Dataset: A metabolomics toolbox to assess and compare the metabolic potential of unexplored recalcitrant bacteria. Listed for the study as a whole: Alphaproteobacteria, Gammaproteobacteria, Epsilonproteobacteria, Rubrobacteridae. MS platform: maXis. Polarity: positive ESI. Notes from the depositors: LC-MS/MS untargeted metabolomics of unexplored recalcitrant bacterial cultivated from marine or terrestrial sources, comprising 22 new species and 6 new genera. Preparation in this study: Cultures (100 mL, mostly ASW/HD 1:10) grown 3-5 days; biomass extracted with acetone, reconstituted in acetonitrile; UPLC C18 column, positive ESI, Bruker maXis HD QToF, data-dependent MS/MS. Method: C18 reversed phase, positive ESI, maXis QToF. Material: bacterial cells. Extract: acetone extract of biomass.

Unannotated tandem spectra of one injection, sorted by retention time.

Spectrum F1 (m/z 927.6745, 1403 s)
Mass	INTENSITY
927.6744	100

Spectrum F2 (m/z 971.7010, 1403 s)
Mass	INTENSITY
971.7001	100

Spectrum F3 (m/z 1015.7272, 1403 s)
Mass	INTENSITY
733.4654	1
1015.7252	100

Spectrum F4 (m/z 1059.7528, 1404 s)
Mass	INTENSITY
777.4976	4
859.5751	2
1059.7520	100

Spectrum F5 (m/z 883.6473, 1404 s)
Mass	INTENSITY
711.4882	2
883.6479	100

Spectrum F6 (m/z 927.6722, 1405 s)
Mass	INTENSITY
927.6743	100

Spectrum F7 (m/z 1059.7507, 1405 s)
Mass	INTENSITY
777.4955	3
859.5771	2
1059.7516	100

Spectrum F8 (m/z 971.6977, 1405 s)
Mass	INTENSITY
430.9137	2
971.6999	100

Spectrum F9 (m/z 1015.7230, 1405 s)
Mass	INTENSITY
1015.7257	100

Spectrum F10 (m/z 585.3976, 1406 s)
Mass	INTENSITY
227.1998	2
585.3967	100

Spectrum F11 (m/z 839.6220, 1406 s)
Mass	INTENSITY
90.9767	4
226.9527	6
362.9270	5
430.9134	4
839.6206	100

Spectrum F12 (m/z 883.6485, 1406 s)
Mass	INTENSITY
711.4886	2
883.6471	100

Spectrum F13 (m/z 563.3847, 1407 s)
Mass	INTENSITY
90.9765	5
226.9517	12
561.3963	12
563.3832	100

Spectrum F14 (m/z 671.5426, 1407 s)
Mass	INTENSITY
226.9527	5
265.9638	9
671.5433	100

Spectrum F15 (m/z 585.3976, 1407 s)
Mass	INTENSITY
227.2002	1
585.3972	100

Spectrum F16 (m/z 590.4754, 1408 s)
Mass	INTENSITY
348.2512	3
588.3849	3
588.8864	3
590.4747	100

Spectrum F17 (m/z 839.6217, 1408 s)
Mass	INTENSITY
90.9762	4
226.9521	5
362.9268	4
430.9165	3
839.6215	100

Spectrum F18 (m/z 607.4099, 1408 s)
Mass	INTENSITY
227.2010	2
265.9632	2
309.2788	2
605.4234	6
607.4106	100

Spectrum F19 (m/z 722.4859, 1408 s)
Mass	INTENSITY
307.2645	2
309.2789	4
722.4864	100

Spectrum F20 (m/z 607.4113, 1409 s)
Mass	INTENSITY
227.2011	3
265.9636	1
309.2804	1
605.4229	4
607.4108	100

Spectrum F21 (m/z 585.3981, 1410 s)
Mass	INTENSITY
585.3976	100

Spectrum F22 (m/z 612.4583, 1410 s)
Mass	INTENSITY
370.2328	7
610.9394	3
612.4572	100

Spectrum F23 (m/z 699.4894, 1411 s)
Mass	INTENSITY
62.9815	2
104.0088	1
120.0032	7
286.2119	1
287.1967	1
312.2276	4
326.2444	1
427.2551	5
457.2651	2
669.4791	26
670.4823	11
671.4835	2
699.4893	100

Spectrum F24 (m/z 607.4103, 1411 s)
Mass	INTENSITY
227.2011	1
605.4230	5
607.4102	100

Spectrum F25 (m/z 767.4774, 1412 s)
Mass	INTENSITY
120.0032	10
179.0012	7
312.2279	5
427.2550	9
669.4794	8
699.4886	100
700.4928	38
701.4954	8
721.4724	11
722.4767	4
765.5049	7

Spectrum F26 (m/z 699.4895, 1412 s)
Mass	INTENSITY
62.9818	2
120.0035	8
150.0134	1
286.2115	1
287.1945	1
312.2273	4
427.2546	4
428.2576	1
457.2636	1
669.4790	24
670.4825	10
671.4863	3
699.4888	100

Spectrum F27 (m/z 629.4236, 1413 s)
Mass	INTENSITY
227.2018	2
309.2803	2
629.4242	100

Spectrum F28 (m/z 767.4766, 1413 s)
Mass	INTENSITY
120.0031	10
179.0012	6
312.2272	7
427.2549	8
669.4791	8
670.4799	4
699.4889	100
700.4921	40
701.4960	7
721.4713	11
722.4757	5
765.5045	8

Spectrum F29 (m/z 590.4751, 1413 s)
Mass	INTENSITY
348.2508	2
588.3849	2
588.8859	2
588.9221	2
590.4755	100

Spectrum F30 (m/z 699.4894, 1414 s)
Mass	INTENSITY
62.9814	2
116.0088	1
120.0033	8
286.2121	1
312.2276	3
326.2428	1
427.2556	5
457.2667	2
637.4893	1
669.4794	23
670.4825	11
671.4860	2
699.4899	100

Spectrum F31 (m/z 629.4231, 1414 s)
Mass	INTENSITY
309.2795	2
629.4233	100

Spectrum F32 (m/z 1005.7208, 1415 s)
Mass	INTENSITY
1004.7368	4
1005.2352	5
1005.7193	100

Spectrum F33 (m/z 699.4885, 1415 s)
Mass	INTENSITY
62.9813	2
104.0082	2
116.0079	1
120.0032	8
286.2138	2
287.1967	1
312.2275	4
326.2427	1
427.2525	4
428.2593	1
457.2669	2
637.4881	1
651.4692	1
669.4778	26
670.4810	10
671.4851	2
699.4891	100

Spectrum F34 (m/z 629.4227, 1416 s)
Mass	INTENSITY
227.2015	2
561.4462	4
629.4232	100

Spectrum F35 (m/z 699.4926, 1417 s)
Mass	INTENSITY
62.9819	3
104.0079	2
116.0085	2
120.0032	7
286.2111	1
287.1949	1
312.2278	3
427.2542	4
457.2650	2
669.4777	26
670.4828	10
671.4826	2
699.4891	100

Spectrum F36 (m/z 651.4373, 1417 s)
Mass	INTENSITY
227.2017	2
308.2585	7
309.2794	2
326.2698	2
395.2916	3
571.8636	2
649.4498	6
651.4371	100

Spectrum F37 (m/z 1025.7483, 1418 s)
Mass	INTENSITY
1023.7308	15
1025.7462	100

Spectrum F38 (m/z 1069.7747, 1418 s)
Mass	INTENSITY
1067.7539	13
1069.7721	100

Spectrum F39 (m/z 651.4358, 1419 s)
Mass	INTENSITY
106.0500	2
227.2011	3
308.2591	6
571.3644	3
579.3627	3
579.8615	2
649.4489	7
651.4369	100

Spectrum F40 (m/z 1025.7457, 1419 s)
Mass	INTENSITY
1023.7317	16
1025.7469	100

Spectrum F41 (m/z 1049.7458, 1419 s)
Mass	INTENSITY
1049.7474	100

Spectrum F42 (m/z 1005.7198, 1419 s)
Mass	INTENSITY
1004.7346	2
1005.2355	3
1005.7203	100

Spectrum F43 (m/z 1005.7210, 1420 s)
Mass	INTENSITY
1004.7327	2
1005.2404	3
1005.7227	100

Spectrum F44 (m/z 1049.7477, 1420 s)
Mass	INTENSITY
767.4921	2
771.5240	2
1049.7463	100

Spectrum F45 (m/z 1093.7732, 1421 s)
Mass	INTENSITY
811.5200	2
815.5519	2
1093.7720	100

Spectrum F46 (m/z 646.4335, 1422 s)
Mass	INTENSITY
309.2771	2
646.4332	100

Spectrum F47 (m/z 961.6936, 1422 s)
Mass	INTENSITY
961.6942	100

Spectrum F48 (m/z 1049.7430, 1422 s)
Mass	INTENSITY
1049.7460	100

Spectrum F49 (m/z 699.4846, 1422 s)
Mass	INTENSITY
62.9813	2
104.0074	1
116.0076	1
120.0032	8
287.1967	2
312.2274	4
313.2289	1
326.2426	1
427.2545	3
457.2646	2
669.4786	25
670.4810	10
671.4838	2
699.4887	100

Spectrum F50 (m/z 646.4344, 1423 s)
Mass	INTENSITY
227.2002	2
307.2634	2
612.4191	3
646.4343	100

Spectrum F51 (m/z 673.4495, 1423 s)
Mass	INTENSITY
227.2009	5
308.2587	3
593.3775	7
593.8780	5
601.3771	5
673.4500	100
